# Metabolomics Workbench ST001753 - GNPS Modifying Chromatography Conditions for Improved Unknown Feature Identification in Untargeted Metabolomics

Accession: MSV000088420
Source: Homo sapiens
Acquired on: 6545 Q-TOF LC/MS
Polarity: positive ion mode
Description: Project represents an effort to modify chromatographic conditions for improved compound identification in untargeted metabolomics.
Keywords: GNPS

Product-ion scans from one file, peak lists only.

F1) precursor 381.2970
381.295 100
325.070 20
290.792 1
275.027 21
269.042 12
250.075 2
250.031 32
246.801 10
239.153 21
233.149 7
153.084 4
73.041 46
57.070 11

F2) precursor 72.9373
72.937 100
56.141 2
56.070 2
56.049 20
56.007 1
55.935 52
45.034 48
44.992 22
44.049 8
43.155 2
43.063 1
43.038 24
41.039 19

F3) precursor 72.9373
72.937 56
57.056 6
55.935 42
45.059 3
45.034 100
44.049 27
44.012 7
43.001 6

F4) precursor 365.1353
365.134 100
333.232 7
303.151 12
300.849 21
265.080 2
262.212 1
256.901 1
249.157 1
249.106 18
243.099 11
204.854 5
194.036 4
193.186 1
193.157 10
137.130 15
120.882 1
105.032 7
64.978 9

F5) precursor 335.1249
289.148 8
247.288 20
247.195 27
247.162 50
246.802 24
165.051 70
153.032 100
90.979 14
74.062 16
64.975 52
45.034 12

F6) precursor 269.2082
269.205 54
255.081 5
249.032 18
237.077 14
170.188 10
167.106 35
162.892 41
149.130 22
111.117 100
82.099 4
82.072 54
73.037 67
64.976 38
61.039 14

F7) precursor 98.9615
80.974 100
56.941 20
55.055 16

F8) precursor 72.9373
72.936 47
58.064 17
55.935 100
45.033 21
44.050 38
43.054 4
42.034 24
41.039 22

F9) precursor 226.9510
167.016 11
106.998 12
90.977 100
67.935 9
51.941 5
43.053 5

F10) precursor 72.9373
72.937 100
58.059 29
55.935 78
45.033 12
44.181 6
44.075 2
44.051 46
44.013 9
42.034 11
41.039 15

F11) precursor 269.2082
269.209 74
226.254 32
201.016 25
181.154 26
167.140 38
133.105 22
112.979 8
112.958 48
111.114 67
97.100 41
73.064 3
64.976 100
43.017 15

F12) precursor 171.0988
111.080 26
99.044 100
96.976 3
96.936 69
94.975 37
94.963 39
93.973 20
81.068 34
45.033 24

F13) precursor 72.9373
72.937 100
55.934 56
45.358 2
45.066 1
45.053 10
45.033 12
43.229 4
43.018 19
42.034 4
41.038 5

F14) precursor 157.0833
129.113 3
129.068 69
97.043 3
96.969 3
96.939 100
83.928 32
67.052 17
52.970 7
52.947 30
51.939 76
50.954 23
41.038 36

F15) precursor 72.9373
72.936 61
55.935 100
55.052 4
45.033 25
44.997 12
44.049 9

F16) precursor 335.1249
335.123 100
277.173 2
274.177 15
257.152 5
204.136 5
196.923 3
155.031 6
146.083 2
146.045 24
65.010 1
64.977 31
46.065 9

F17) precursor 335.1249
335.127 100
307.206 5
303.230 5
289.951 9
289.122 4
228.845 3
228.796 35
198.972 10
147.077 8
146.997 2
144.078 6
91.053 20
46.064 8

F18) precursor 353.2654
353.266 100
321.181 19
294.178 8
228.108 22
226.876 19
221.093 38
192.969 2
192.936 26
189.014 13
179.121 5
179.067 61
155.104 6
143.168 1
143.123 37
81.093 10
72.081 48

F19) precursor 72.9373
72.938 100
58.066 4
57.055 11
55.935 85
46.064 14
45.055 5
45.033 29
45.017 9
44.049 34
43.019 42
42.010 20

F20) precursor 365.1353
365.133 100
333.245 1
320.799 5
319.190 9
303.149 8
297.219 3
253.038 10
250.060 8
247.085 3
243.096 17
235.089 1
229.906 18
121.049 8
92.978 2
79.055 13

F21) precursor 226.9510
167.018 22
163.068 8
137.132 3
92.016 2
91.979 8
90.976 100
90.931 3
82.932 11
51.940 2

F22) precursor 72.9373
72.937 100
71.062 10
55.934 48
55.054 12
55.017 7
45.750 3
45.127 3
45.053 22
45.034 23
44.050 26
43.018 15

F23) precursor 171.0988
126.086 21
97.937 100
97.062 4
94.008 3
93.974 82
93.942 32
93.101 4
93.067 79
51.961 9
51.940 99
46.066 71

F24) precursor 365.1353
365.134 100
362.822 1
333.163 10
307.262 1
231.795 3
203.048 1
185.038 13
163.073 2
126.049 8
113.088 2
113.059 16
71.085 15
68.995 5

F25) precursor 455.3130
455.312 100
415.024 7
412.260 3
409.778 6
338.825 5
322.212 1
319.794 8
250.994 3
195.130 1
163.135 1
163.109 4
100.139 1
100.110 12
71.086 7
57.032 5

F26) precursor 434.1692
385.113 2
358.148 6
342.843 3
313.803 2
311.091 2
283.813 2
281.050 3
238.080 12
237.079 100
232.096 4
163.059 30
135.082 4
90.975 3
85.101 3
73.047 3
59.036 4
46.066 2

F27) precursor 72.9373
72.937 100
58.022 8
56.048 2
55.934 10
55.056 1
45.034 24
45.017 12
44.050 30
44.013 5
43.018 20
42.033 5
41.038 16

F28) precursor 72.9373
72.937 100
57.056 11
55.934 82
45.034 67
44.137 4
44.050 45
44.013 4
43.037 14
43.018 5
42.037 15

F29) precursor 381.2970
381.297 100
367.394 9
349.370 2
349.229 8
335.295 2
317.135 13
309.237 9
266.231 4
245.226 9
192.115 2
175.151 5
113.955 6
90.977 8
89.058 8
74.097 22
73.038 7
65.006 1
64.976 13

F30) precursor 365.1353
365.134 100
349.998 2
336.050 2
333.194 4
277.175 3
274.786 6
269.036 7
253.042 2
227.096 1
163.074 11
145.025 3
134.117 3
126.089 1
126.053 11
105.034 3
88.979 13
